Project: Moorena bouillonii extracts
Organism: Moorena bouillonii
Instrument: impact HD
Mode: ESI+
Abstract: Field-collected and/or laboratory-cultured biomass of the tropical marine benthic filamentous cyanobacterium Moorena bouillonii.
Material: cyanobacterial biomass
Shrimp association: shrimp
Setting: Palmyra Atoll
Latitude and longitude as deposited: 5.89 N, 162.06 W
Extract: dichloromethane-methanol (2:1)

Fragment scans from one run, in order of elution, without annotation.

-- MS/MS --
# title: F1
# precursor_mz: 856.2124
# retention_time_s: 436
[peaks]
(223.049, 15)
(299.052, 18)
(300.051, 13)
(301.049, 15)
(355.061, 41)
(356.061, 33)
(357.059, 58)
(358.062, 25)
(359.023, 13)
(361.018, 12)
(371.096, 12)
(373.092, 15)
(431.081, 12)
(856.211, 100)

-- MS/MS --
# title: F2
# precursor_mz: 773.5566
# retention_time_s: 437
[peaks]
(271.100, 4)
(291.182, 14)
(292.186, 7)
(355.060, 7)
(356.066, 6)
(359.020, 3)
(505.346, 9)
(506.353, 3)
(517.312, 6)
(585.450, 15)
(770.572, 3)
(771.545, 5)
(771.646, 4)
(773.557, 100)

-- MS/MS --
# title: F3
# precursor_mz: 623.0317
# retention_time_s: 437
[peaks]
(289.932, 7)
(331.944, 11)
(351.951, 8)
(393.964, 20)
(413.972, 12)
(415.967, 12)
(455.983, 17)
(457.976, 4)
(475.990, 17)
(477.985, 33)
(540.005, 82)
(541.007, 11)
(558.016, 26)
(623.031, 100)

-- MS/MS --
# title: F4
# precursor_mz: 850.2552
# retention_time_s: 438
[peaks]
(223.048, 18)
(281.038, 11)
(284.997, 16)
(297.072, 9)
(299.051, 31)
(355.061, 100)
(356.062, 34)
(357.059, 19)
(359.020, 34)
(360.020, 9)
(371.092, 34)
(372.094, 13)
(429.084, 23)
(445.115, 10)

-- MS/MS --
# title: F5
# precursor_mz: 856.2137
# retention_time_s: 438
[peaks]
(284.995, 19)
(299.049, 24)
(300.051, 24)
(301.046, 24)
(355.062, 47)
(356.065, 51)
(357.060, 54)
(358.054, 17)
(359.020, 20)
(360.020, 23)
(361.019, 26)
(371.093, 21)
(373.094, 17)
(856.210, 100)

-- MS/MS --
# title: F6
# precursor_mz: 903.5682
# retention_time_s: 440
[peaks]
(503.242, 12)
(537.249, 20)
(538.255, 33)
(565.243, 35)
(566.250, 10)
(606.238, 10)
(607.253, 17)
(608.260, 13)
(625.265, 100)
(626.268, 42)
(627.278, 11)
(885.554, 26)
(886.566, 19)
(903.566, 93)

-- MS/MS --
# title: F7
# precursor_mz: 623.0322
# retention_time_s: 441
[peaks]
(289.932, 5)
(331.945, 10)
(351.952, 6)
(393.964, 19)
(413.972, 11)
(415.967, 11)
(455.983, 16)
(457.979, 5)
(475.990, 19)
(477.986, 33)
(540.004, 81)
(541.009, 9)
(558.015, 25)
(623.032, 100)

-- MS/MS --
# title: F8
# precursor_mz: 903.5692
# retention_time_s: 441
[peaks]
(503.232, 9)
(537.248, 14)
(538.258, 32)
(539.257, 13)
(565.242, 34)
(566.246, 18)
(607.262, 20)
(624.254, 9)
(625.266, 100)
(626.269, 35)
(627.275, 11)
(885.563, 19)
(886.563, 12)
(903.570, 88)

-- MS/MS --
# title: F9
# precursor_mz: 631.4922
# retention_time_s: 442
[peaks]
(313.262, 3)
(319.215, 22)
(320.218, 5)
(329.147, 3)
(355.061, 4)
(356.063, 2)
(374.257, 5)
(375.245, 6)
(628.449, 2)
(628.511, 3)
(629.372, 3)
(629.469, 5)
(629.531, 7)
(631.491, 100)

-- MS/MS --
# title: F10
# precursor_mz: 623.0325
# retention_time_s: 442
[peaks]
(269.924, 5)
(289.932, 7)
(331.944, 9)
(351.952, 7)
(393.964, 20)
(413.971, 11)
(415.967, 12)
(455.982, 16)
(475.990, 18)
(477.986, 31)
(540.004, 83)
(541.007, 9)
(558.015, 30)
(623.032, 100)

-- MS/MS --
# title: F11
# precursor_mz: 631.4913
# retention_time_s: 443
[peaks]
(137.032, 3)
(223.050, 3)
(313.259, 4)
(319.214, 23)
(320.216, 3)
(374.260, 6)
(375.247, 6)
(376.246, 2)
(571.497, 3)
(628.443, 2)
(629.270, 2)
(629.372, 4)
(629.499, 6)
(631.490, 100)

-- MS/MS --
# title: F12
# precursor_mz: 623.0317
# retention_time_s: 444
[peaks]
(289.932, 5)
(331.945, 10)
(351.951, 7)
(393.964, 17)
(413.972, 11)
(415.967, 11)
(455.983, 17)
(457.978, 6)
(475.989, 18)
(477.986, 33)
(540.003, 90)
(541.006, 9)
(558.015, 27)
(623.031, 100)

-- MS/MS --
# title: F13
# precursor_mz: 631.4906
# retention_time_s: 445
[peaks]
(116.045, 3)
(123.015, 2)
(291.181, 2)
(299.057, 2)
(313.268, 3)
(319.215, 21)
(320.214, 4)
(321.227, 4)
(374.257, 10)
(375.257, 5)
(629.369, 9)
(629.465, 4)
(629.548, 4)
(631.491, 100)

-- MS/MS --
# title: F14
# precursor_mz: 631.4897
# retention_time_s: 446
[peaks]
(193.062, 2)
(299.047, 3)
(313.263, 3)
(319.214, 28)
(320.217, 4)
(355.062, 3)
(374.258, 12)
(375.259, 5)
(571.499, 2)
(628.493, 3)
(629.373, 6)
(629.480, 7)
(629.547, 4)
(631.492, 100)

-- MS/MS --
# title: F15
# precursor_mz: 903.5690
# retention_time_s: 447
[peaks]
(503.243, 14)
(537.253, 14)
(538.256, 31)
(539.261, 12)
(565.244, 19)
(566.249, 17)
(607.252, 12)
(624.259, 12)
(625.265, 100)
(626.267, 32)
(631.252, 13)
(885.555, 20)
(886.558, 12)
(903.567, 85)

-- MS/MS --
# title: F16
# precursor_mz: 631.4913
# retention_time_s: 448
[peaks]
(116.043, 2)
(223.044, 4)
(313.261, 3)
(319.213, 26)
(320.218, 6)
(355.061, 4)
(374.257, 19)
(375.238, 4)
(375.267, 4)
(628.499, 5)
(629.362, 3)
(629.478, 18)
(629.548, 10)
(631.490, 100)

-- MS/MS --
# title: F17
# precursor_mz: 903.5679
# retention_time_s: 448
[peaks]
(503.239, 16)
(537.245, 17)
(538.258, 27)
(539.265, 11)
(565.244, 38)
(581.275, 13)
(607.254, 14)
(625.266, 93)
(626.267, 35)
(627.273, 12)
(631.255, 12)
(885.553, 26)
(886.555, 16)
(903.570, 100)

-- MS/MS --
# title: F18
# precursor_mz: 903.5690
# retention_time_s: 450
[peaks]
(503.251, 10)
(537.245, 17)
(538.255, 36)
(539.254, 12)
(565.244, 31)
(566.250, 20)
(581.268, 10)
(607.247, 14)
(625.265, 100)
(626.269, 38)
(631.250, 12)
(885.552, 23)
(886.561, 9)
(903.564, 81)

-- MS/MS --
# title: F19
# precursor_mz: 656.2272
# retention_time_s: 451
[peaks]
(181.052, 3)
(193.065, 2)
(195.079, 2)
(223.046, 3)
(237.064, 100)
(238.065, 24)
(239.063, 13)
(299.051, 4)
(311.087, 7)
(323.132, 2)
(351.206, 6)
(379.238, 4)
(653.448, 5)
(654.657, 8)

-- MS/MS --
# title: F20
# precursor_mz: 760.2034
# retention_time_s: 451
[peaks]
(223.047, 75)
(225.027, 22)
(281.037, 19)
(284.997, 30)
(297.071, 17)
(299.051, 78)
(300.052, 21)
(301.051, 12)
(355.062, 100)
(356.063, 38)
(357.059, 18)
(359.019, 25)
(371.094, 43)
(429.084, 28)

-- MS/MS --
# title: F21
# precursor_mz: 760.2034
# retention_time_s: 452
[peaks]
(223.047, 60)
(225.028, 23)
(281.038, 18)
(284.998, 27)
(297.073, 17)
(299.051, 63)
(300.052, 19)
(355.062, 100)
(356.063, 42)
(357.059, 20)
(359.020, 23)
(371.093, 44)
(372.094, 17)
(429.084, 16)

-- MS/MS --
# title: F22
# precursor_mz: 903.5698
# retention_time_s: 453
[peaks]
(537.247, 16)
(538.256, 32)
(539.255, 16)
(565.244, 39)
(566.248, 16)
(581.276, 14)
(607.255, 26)
(625.265, 99)
(626.269, 42)
(627.277, 12)
(631.249, 15)
(885.560, 31)
(886.553, 11)
(903.569, 100)

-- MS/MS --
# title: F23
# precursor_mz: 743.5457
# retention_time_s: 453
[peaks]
(209.062, 3)
(285.000, 3)
(291.182, 15)
(292.185, 6)
(299.049, 7)
(355.054, 4)
(359.019, 4)
(475.338, 6)
(487.304, 10)
(585.450, 15)
(586.447, 6)
(741.517, 5)
(741.589, 7)
(743.547, 100)

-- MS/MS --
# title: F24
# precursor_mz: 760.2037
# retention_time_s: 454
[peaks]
(223.048, 65)
(224.047, 13)
(225.027, 22)
(281.039, 19)
(284.998, 23)
(297.069, 13)
(299.051, 67)
(300.052, 16)
(355.062, 100)
(356.062, 27)
(357.060, 22)
(359.020, 21)
(371.093, 31)
(429.083, 19)

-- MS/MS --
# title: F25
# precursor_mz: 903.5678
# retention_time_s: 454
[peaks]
(503.244, 13)
(537.245, 17)
(538.260, 36)
(539.257, 14)
(565.242, 37)
(581.275, 12)
(607.256, 14)
(624.257, 15)
(625.267, 100)
(626.270, 38)
(631.251, 16)
(885.560, 27)
(886.562, 20)
(903.569, 96)

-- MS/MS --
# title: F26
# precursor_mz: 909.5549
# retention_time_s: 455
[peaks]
(537.226, 25)
(538.226, 9)
(555.234, 15)
(556.239, 9)
(581.216, 12)
(582.220, 5)
(587.261, 12)
(588.266, 7)
(613.242, 19)
(614.240, 5)
(631.253, 100)
(632.259, 27)
(633.259, 10)
(909.555, 64)

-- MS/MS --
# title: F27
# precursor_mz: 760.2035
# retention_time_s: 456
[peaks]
(223.047, 64)
(225.026, 21)
(281.040, 16)
(284.997, 30)
(297.070, 15)
(299.049, 71)
(300.048, 18)
(355.062, 100)
(356.062, 40)
(357.060, 23)
(359.021, 26)
(371.093, 45)
(429.083, 19)
(757.561, 23)

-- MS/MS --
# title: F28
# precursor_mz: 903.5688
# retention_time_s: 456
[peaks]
(503.242, 11)
(537.242, 19)
(538.254, 40)
(539.257, 12)
(565.242, 32)
(566.242, 13)
(581.274, 13)
(607.250, 22)
(624.255, 15)
(625.267, 100)
(626.270, 39)
(885.555, 26)
(886.562, 19)
(903.570, 91)

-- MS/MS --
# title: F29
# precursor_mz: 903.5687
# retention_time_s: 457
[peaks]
(503.240, 13)
(537.247, 21)
(538.254, 31)
(539.257, 15)
(565.242, 32)
(566.249, 13)
(607.252, 20)
(624.261, 15)
(625.263, 100)
(626.269, 30)
(627.279, 14)
(631.248, 17)
(885.559, 22)
(903.570, 92)

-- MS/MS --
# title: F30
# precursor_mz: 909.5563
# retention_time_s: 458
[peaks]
(537.224, 19)
(538.233, 10)
(540.260, 5)
(555.234, 22)
(556.232, 5)
(581.214, 21)
(587.257, 20)
(588.255, 5)
(613.244, 17)
(614.242, 5)
(631.252, 100)
(632.255, 39)
(633.257, 12)
(909.554, 94)

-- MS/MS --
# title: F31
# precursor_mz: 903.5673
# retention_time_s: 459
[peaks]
(503.232, 10)
(537.247, 15)
(538.252, 33)
(565.243, 35)
(566.248, 15)
(581.275, 14)
(607.256, 20)
(625.265, 100)
(626.268, 39)
(627.276, 12)
(631.257, 14)
(885.554, 22)
(886.558, 10)
(903.565, 75)

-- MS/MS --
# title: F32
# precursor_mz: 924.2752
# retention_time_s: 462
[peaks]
(223.046, 17)
(284.997, 16)
(299.050, 28)
(355.062, 100)
(356.062, 30)
(357.062, 15)
(359.020, 28)
(360.021, 12)
(371.094, 46)
(372.094, 16)
(373.089, 10)
(429.083, 32)
(430.084, 16)
(445.115, 16)

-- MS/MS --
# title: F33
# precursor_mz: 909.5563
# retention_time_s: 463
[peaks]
(537.220, 27)
(538.230, 7)
(555.235, 26)
(556.233, 5)
(581.217, 15)
(582.215, 5)
(587.264, 14)
(588.268, 6)
(613.240, 16)
(614.245, 7)
(631.252, 100)
(632.259, 40)
(633.255, 8)
(909.554, 80)

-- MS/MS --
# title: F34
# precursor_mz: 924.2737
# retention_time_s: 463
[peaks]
(223.048, 14)
(284.997, 15)
(299.051, 31)
(355.062, 100)
(356.062, 33)
(357.059, 21)
(359.021, 33)
(360.021, 12)
(371.093, 44)
(372.094, 16)
(373.085, 10)
(429.083, 26)
(430.083, 14)
(445.115, 11)

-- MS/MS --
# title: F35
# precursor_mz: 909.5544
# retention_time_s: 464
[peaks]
(537.223, 30)
(538.230, 13)
(555.234, 24)
(556.234, 9)
(581.212, 13)
(582.223, 9)
(587.260, 18)
(588.259, 6)
(613.237, 15)
(614.247, 10)
(631.254, 100)
(632.256, 49)
(633.269, 13)
(909.554, 94)

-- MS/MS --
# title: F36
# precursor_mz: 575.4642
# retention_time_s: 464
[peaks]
(123.018, 3)
(137.034, 4)
(197.061, 4)
(251.114, 3)
(319.216, 55)
(320.218, 11)
(329.149, 6)
(347.253, 3)
(535.264, 6)
(572.459, 10)
(572.507, 6)
(573.297, 4)
(573.446, 18)
(575.465, 100)

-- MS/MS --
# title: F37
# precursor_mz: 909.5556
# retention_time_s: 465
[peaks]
(537.227, 29)
(538.230, 11)
(555.237, 23)
(556.242, 7)
(581.215, 18)
(582.218, 5)
(587.262, 17)
(588.265, 6)
(613.244, 18)
(614.249, 6)
(631.252, 100)
(632.256, 35)
(633.258, 11)
(909.553, 69)

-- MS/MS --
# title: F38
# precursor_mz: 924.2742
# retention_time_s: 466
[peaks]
(223.048, 15)
(285.000, 20)
(297.071, 12)
(299.052, 33)
(341.011, 12)
(355.061, 100)
(356.062, 40)
(357.061, 23)
(359.019, 35)
(360.019, 12)
(361.019, 12)
(371.096, 43)
(372.097, 16)
(429.083, 34)

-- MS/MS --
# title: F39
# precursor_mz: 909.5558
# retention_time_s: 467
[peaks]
(511.239, 5)
(537.225, 31)
(538.229, 10)
(555.237, 20)
(556.237, 7)
(581.215, 20)
(582.217, 9)
(587.265, 10)
(588.258, 7)
(613.242, 20)
(631.253, 100)
(632.257, 41)
(633.260, 5)
(909.556, 78)

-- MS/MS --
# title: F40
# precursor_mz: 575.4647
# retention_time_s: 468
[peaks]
(123.014, 7)
(137.032, 7)
(138.882, 5)
(237.093, 4)
(293.126, 4)
(317.193, 6)
(319.215, 64)
(320.214, 15)
(347.243, 5)
(535.273, 11)
(572.516, 5)
(573.437, 13)
(573.486, 8)
(575.465, 100)

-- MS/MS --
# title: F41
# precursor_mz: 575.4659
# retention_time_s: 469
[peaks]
(123.014, 3)
(193.064, 3)
(209.063, 3)
(255.108, 3)
(319.214, 66)
(320.220, 12)
(535.260, 4)
(572.469, 3)
(572.514, 6)
(573.253, 3)
(573.330, 4)
(573.439, 15)
(575.466, 100)

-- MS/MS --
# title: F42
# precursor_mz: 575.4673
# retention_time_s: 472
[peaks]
(123.017, 5)
(181.065, 8)
(193.065, 5)
(235.114, 4)
(267.108, 4)
(319.214, 100)
(320.218, 17)
(347.249, 5)
(535.268, 7)
(572.503, 4)
(572.566, 6)
(573.310, 5)
(573.420, 8)
(573.492, 12)

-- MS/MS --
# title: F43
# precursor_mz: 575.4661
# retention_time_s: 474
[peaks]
(193.064, 8)
(223.074, 8)
(239.123, 6)
(255.107, 9)
(298.266, 8)
(317.201, 8)
(319.215, 100)
(320.216, 17)
(517.344, 7)
(535.268, 15)
(572.503, 10)
(573.367, 12)
(573.442, 16)
(573.519, 8)

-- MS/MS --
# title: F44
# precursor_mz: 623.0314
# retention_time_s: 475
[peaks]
(331.945, 9)
(351.951, 7)
(393.962, 16)
(413.970, 12)
(415.966, 12)
(455.983, 13)
(475.989, 19)
(477.985, 32)
(540.004, 78)
(541.006, 9)
(553.317, 17)
(554.320, 7)
(558.016, 26)
(623.031, 100)

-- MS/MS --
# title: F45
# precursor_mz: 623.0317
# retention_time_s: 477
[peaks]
(289.930, 6)
(351.952, 7)
(393.963, 19)
(413.971, 12)
(415.964, 11)
(455.982, 12)
(475.990, 16)
(477.984, 29)
(540.003, 78)
(541.005, 10)
(553.321, 20)
(554.325, 9)
(558.015, 22)
(623.031, 100)

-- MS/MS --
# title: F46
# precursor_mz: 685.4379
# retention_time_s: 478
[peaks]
(683.594, 1)
(685.437, 100)

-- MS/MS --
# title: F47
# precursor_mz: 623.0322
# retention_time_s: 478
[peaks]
(331.946, 9)
(351.951, 9)
(393.964, 19)
(413.970, 13)
(415.966, 10)
(455.982, 13)
(475.990, 16)
(477.986, 33)
(540.005, 75)
(541.007, 9)
(553.322, 24)
(554.322, 8)
(558.014, 26)
(623.031, 100)

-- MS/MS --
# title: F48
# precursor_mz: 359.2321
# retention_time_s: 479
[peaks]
(359.231, 100)

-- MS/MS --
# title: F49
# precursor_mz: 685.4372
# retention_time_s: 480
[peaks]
(685.315, 1)
(685.437, 100)

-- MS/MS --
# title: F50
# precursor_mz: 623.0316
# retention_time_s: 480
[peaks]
(289.929, 4)
(331.947, 9)
(351.951, 7)
(393.965, 16)
(413.970, 10)
(415.968, 11)
(455.982, 12)
(475.988, 13)
(477.987, 26)
(540.004, 78)
(541.004, 9)
(553.319, 8)
(558.015, 21)
(623.032, 100)

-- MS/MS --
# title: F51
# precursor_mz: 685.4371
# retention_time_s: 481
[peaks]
(685.437, 100)

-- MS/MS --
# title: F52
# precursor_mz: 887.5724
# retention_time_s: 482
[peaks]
(531.237, 12)
(548.238, 5)
(549.248, 11)
(559.232, 8)
(591.259, 100)
(592.263, 36)
(593.265, 8)
(608.263, 21)
(609.270, 75)
(610.273, 28)
(611.278, 5)
(869.562, 9)
(870.565, 7)
(887.572, 38)

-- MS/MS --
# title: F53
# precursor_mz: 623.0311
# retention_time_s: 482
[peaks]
(289.934, 5)
(290.915, 5)
(331.945, 7)
(351.950, 7)
(393.963, 16)
(413.972, 10)
(415.967, 13)
(455.985, 15)
(475.988, 15)
(477.986, 29)
(540.004, 77)
(541.005, 10)
(558.013, 24)
(623.032, 100)

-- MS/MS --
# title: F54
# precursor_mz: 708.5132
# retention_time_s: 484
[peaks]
(439.195, 19)
(495.263, 85)
(496.264, 30)
(551.326, 100)
(552.329, 36)
(607.389, 86)
(608.392, 43)
(609.393, 10)
(663.456, 79)
(664.458, 35)
(665.458, 10)
(687.482, 6)
(705.519, 7)
(706.359, 5)

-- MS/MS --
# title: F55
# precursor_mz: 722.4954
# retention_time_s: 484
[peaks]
(495.263, 9)
(496.265, 3)
(551.328, 11)
(552.330, 5)
(607.391, 11)
(608.396, 4)
(663.454, 6)
(664.459, 3)
(685.437, 100)
(686.442, 25)

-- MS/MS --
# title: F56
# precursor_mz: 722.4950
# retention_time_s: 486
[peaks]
(495.263, 11)
(496.267, 3)
(551.327, 11)
(552.331, 4)
(607.391, 9)
(608.396, 4)
(663.456, 6)
(664.460, 3)
(685.437, 100)
(686.441, 25)

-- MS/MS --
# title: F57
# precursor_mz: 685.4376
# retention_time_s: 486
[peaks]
(685.438, 100)

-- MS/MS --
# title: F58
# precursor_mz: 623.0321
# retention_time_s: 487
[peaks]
(269.922, 5)
(331.945, 7)
(351.952, 6)
(393.963, 17)
(413.971, 11)
(415.967, 8)
(455.980, 16)
(457.980, 5)
(475.992, 19)
(477.984, 29)
(540.004, 77)
(541.007, 12)
(558.015, 28)
(623.031, 100)

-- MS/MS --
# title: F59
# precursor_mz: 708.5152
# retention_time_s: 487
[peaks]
(439.197, 13)
(495.264, 86)
(496.269, 21)
(497.271, 8)
(551.326, 96)
(552.332, 31)
(553.334, 10)
(607.391, 100)
(608.396, 38)
(663.453, 73)
(664.458, 31)
(665.456, 6)
(687.474, 5)
(706.369, 10)

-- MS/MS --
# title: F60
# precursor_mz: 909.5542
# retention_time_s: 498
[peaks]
(555.236, 7)
(581.216, 15)
(582.216, 4)
(587.256, 4)
(588.275, 5)
(613.236, 8)
(631.253, 100)
(632.256, 48)
(633.258, 11)
(909.554, 85)

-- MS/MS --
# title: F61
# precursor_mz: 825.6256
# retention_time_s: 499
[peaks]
(123.016, 2)
(181.066, 2)
(211.081, 2)
(291.181, 10)
(292.184, 2)
(387.185, 1)
(557.412, 9)
(558.420, 7)
(559.437, 3)
(560.440, 2)
(597.418, 5)
(598.416, 2)
(599.433, 5)
(825.623, 100)

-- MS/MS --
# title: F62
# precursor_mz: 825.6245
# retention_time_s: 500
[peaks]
(223.187, 2)
(251.183, 2)
(291.180, 7)
(557.415, 17)
(558.419, 8)
(559.427, 3)
(597.417, 7)
(598.421, 2)
(599.428, 3)
(823.443, 2)
(825.623, 100)

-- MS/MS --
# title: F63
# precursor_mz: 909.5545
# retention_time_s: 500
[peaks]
(537.222, 6)
(538.230, 4)
(555.229, 5)
(571.236, 3)
(581.212, 11)
(582.219, 5)
(587.264, 6)
(599.223, 3)
(600.231, 3)
(613.243, 6)
(631.253, 100)
(632.258, 41)
(633.255, 10)
(909.552, 65)

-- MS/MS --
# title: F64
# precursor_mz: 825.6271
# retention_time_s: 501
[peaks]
(137.034, 1)
(251.188, 2)
(265.090, 1)
(291.181, 7)
(292.188, 2)
(293.122, 1)
(557.417, 15)
(558.424, 5)
(559.425, 2)
(597.407, 4)
(598.413, 3)
(599.432, 1)
(825.626, 100)

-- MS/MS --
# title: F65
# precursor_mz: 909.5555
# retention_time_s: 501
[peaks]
(537.220, 3)
(555.243, 7)
(556.243, 5)
(572.232, 4)
(573.241, 3)
(581.218, 14)
(582.219, 7)
(587.255, 7)
(599.240, 3)
(613.240, 6)
(631.255, 100)
(632.257, 39)
(633.266, 6)
(909.552, 77)

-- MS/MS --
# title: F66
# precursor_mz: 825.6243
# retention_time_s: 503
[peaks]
(193.064, 1)
(197.059, 2)
(291.182, 9)
(329.148, 2)
(557.418, 17)
(558.421, 9)
(559.438, 2)
(597.413, 5)
(598.419, 4)
(625.295, 2)
(825.625, 100)

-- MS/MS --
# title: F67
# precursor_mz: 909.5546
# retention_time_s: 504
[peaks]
(537.223, 4)
(555.237, 7)
(556.236, 6)
(572.237, 3)
(581.217, 17)
(582.220, 4)
(587.263, 7)
(600.219, 3)
(613.246, 5)
(614.252, 3)
(631.253, 100)
(632.259, 49)
(633.257, 6)
(909.555, 88)

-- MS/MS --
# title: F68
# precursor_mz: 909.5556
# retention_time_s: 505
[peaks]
(537.220, 8)
(555.237, 6)
(556.240, 7)
(572.236, 4)
(581.221, 10)
(582.219, 10)
(583.211, 4)
(587.258, 8)
(588.254, 3)
(613.250, 5)
(631.254, 100)
(632.258, 34)
(633.264, 7)
(909.552, 57)

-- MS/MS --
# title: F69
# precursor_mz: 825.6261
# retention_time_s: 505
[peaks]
(291.176, 6)
(557.414, 17)
(558.424, 8)
(559.427, 3)
(585.453, 3)
(597.415, 8)
(599.699, 3)
(825.625, 100)

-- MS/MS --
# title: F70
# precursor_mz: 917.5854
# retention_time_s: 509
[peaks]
(551.264, 50)
(552.269, 33)
(579.262, 25)
(580.263, 13)
(607.253, 18)
(621.270, 18)
(622.277, 10)
(625.219, 36)
(626.225, 13)
(639.281, 74)
(640.286, 39)
(643.237, 22)
(885.557, 20)
(917.584, 100)

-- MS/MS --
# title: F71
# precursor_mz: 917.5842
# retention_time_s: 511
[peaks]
(551.265, 47)
(552.268, 29)
(566.250, 8)
(579.262, 29)
(580.258, 11)
(607.259, 10)
(621.269, 24)
(625.220, 45)
(638.274, 9)
(639.281, 69)
(640.283, 33)
(885.550, 19)
(886.552, 10)
(917.586, 100)

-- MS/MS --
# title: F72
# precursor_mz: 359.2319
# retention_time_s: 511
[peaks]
(123.017, 10)
(359.232, 100)

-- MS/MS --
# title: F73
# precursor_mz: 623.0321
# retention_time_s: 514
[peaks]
(289.932, 8)
(331.946, 7)
(351.952, 8)
(353.950, 6)
(393.964, 19)
(413.971, 13)
(415.970, 10)
(455.981, 17)
(475.990, 15)
(477.986, 36)
(540.003, 79)
(541.005, 8)
(558.017, 25)
(623.031, 100)

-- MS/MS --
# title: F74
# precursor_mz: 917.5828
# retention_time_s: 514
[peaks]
(551.266, 35)
(552.274, 27)
(565.239, 15)
(579.258, 45)
(580.266, 16)
(607.253, 20)
(621.270, 17)
(625.224, 24)
(639.283, 83)
(640.285, 40)
(643.230, 15)
(885.555, 29)
(886.561, 15)
(917.581, 100)

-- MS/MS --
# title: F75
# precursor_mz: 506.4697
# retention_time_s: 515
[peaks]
(191.056, 1)
(246.210, 1)
(251.077, 1)
(281.125, 1)
(322.244, 3)
(378.304, 1)
(434.374, 21)
(435.377, 9)
(436.377, 2)
(437.195, 1)
(447.261, 1)
(503.350, 1)
(504.455, 2)
(506.469, 100)

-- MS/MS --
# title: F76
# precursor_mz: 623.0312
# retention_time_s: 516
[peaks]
(311.935, 7)
(331.945, 11)
(351.953, 8)
(393.964, 22)
(413.969, 14)
(415.965, 16)
(455.983, 15)
(457.979, 8)
(475.989, 17)
(477.986, 31)
(540.006, 85)
(541.008, 12)
(558.018, 29)
(623.032, 100)

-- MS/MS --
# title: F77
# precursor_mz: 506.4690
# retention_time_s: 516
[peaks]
(123.016, 1)
(134.072, 2)
(193.067, 1)
(322.245, 1)
(349.155, 1)
(364.286, 1)
(434.374, 16)
(435.377, 8)
(436.384, 1)
(437.192, 1)
(503.341, 1)
(504.372, 1)
(504.455, 2)
(506.470, 100)

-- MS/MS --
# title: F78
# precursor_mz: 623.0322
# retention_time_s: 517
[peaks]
(289.932, 6)
(311.936, 5)
(331.944, 10)
(351.949, 8)
(393.964, 15)
(413.972, 10)
(415.969, 12)
(455.984, 17)
(475.993, 14)
(477.988, 29)
(540.003, 76)
(541.008, 9)
(558.015, 24)
(623.032, 100)

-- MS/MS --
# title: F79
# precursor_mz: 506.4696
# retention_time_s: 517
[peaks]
(123.015, 1)
(134.072, 1)
(193.065, 2)
(195.083, 1)
(209.061, 1)
(322.242, 3)
(434.373, 22)
(435.375, 8)
(436.389, 2)
(503.240, 1)
(503.311, 1)
(503.398, 2)
(504.450, 5)
(506.469, 100)

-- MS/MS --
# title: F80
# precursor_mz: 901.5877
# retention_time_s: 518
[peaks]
(531.239, 11)
(532.240, 5)
(559.233, 9)
(563.262, 22)
(564.268, 7)
(591.258, 100)
(592.263, 36)
(593.267, 11)
(622.279, 12)
(623.286, 50)
(624.292, 21)
(869.563, 13)
(870.565, 10)
(901.589, 38)

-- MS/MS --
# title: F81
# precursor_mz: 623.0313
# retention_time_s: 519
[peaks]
(289.935, 8)
(331.946, 11)
(351.948, 6)
(373.958, 7)
(393.965, 24)
(413.970, 13)
(415.969, 17)
(455.982, 17)
(475.990, 18)
(477.986, 36)
(540.004, 99)
(541.008, 12)
(558.015, 34)
(623.033, 100)

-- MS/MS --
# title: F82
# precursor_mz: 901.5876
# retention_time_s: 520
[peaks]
(531.238, 11)
(559.233, 7)
(563.267, 18)
(564.265, 8)
(591.260, 100)
(592.263, 40)
(593.263, 6)
(622.276, 13)
(623.286, 45)
(624.287, 15)
(869.563, 14)
(870.563, 7)
(871.576, 4)
(901.585, 33)

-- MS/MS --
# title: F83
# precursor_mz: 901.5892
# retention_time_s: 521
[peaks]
(531.239, 14)
(559.237, 10)
(563.266, 24)
(564.270, 7)
(591.260, 100)
(592.264, 51)
(593.270, 9)
(622.276, 15)
(623.286, 57)
(624.288, 16)
(625.295, 5)
(869.561, 17)
(870.561, 6)
(901.588, 49)

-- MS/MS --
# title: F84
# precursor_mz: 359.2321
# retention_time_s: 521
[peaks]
(137.071, 5)
(359.231, 100)

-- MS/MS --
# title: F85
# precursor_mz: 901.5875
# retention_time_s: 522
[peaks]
(531.234, 16)
(559.239, 10)
(563.264, 17)
(564.269, 7)
(591.259, 100)
(592.265, 35)
(593.268, 10)
(622.279, 14)
(623.286, 49)
(624.286, 19)
(625.293, 7)
(869.562, 13)
(870.572, 10)
(901.590, 37)

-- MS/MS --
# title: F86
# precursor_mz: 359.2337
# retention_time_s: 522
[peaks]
(301.157, 5)
(359.230, 100)

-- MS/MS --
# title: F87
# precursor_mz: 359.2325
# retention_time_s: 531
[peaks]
(90.942, 6)
(231.043, 5)
(357.191, 9)
(359.233, 100)

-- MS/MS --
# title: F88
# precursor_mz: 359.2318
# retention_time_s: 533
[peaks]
(123.018, 4)
(359.232, 100)

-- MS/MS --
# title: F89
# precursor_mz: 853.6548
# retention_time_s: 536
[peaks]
(179.047, 2)
(291.182, 6)
(292.188, 3)
(557.415, 2)
(585.449, 17)
(586.452, 5)
(587.470, 3)
(597.423, 5)
(598.412, 2)
(599.434, 2)
(851.631, 2)
(853.657, 100)

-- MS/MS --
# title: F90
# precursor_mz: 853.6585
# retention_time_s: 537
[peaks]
(153.032, 1)
(195.082, 1)
(291.183, 10)
(563.457, 2)
(585.449, 15)
(586.455, 5)
(587.461, 4)
(588.462, 2)
(597.415, 6)
(598.426, 2)
(599.429, 2)
(853.656, 100)

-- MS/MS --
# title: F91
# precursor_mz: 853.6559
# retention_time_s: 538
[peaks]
(123.016, 1)
(223.193, 1)
(291.183, 11)
(292.185, 2)
(361.110, 1)
(559.433, 1)
(563.468, 2)
(585.448, 13)
(586.451, 5)
(587.461, 4)
(597.410, 5)
(598.417, 3)
(599.429, 4)
(853.656, 100)
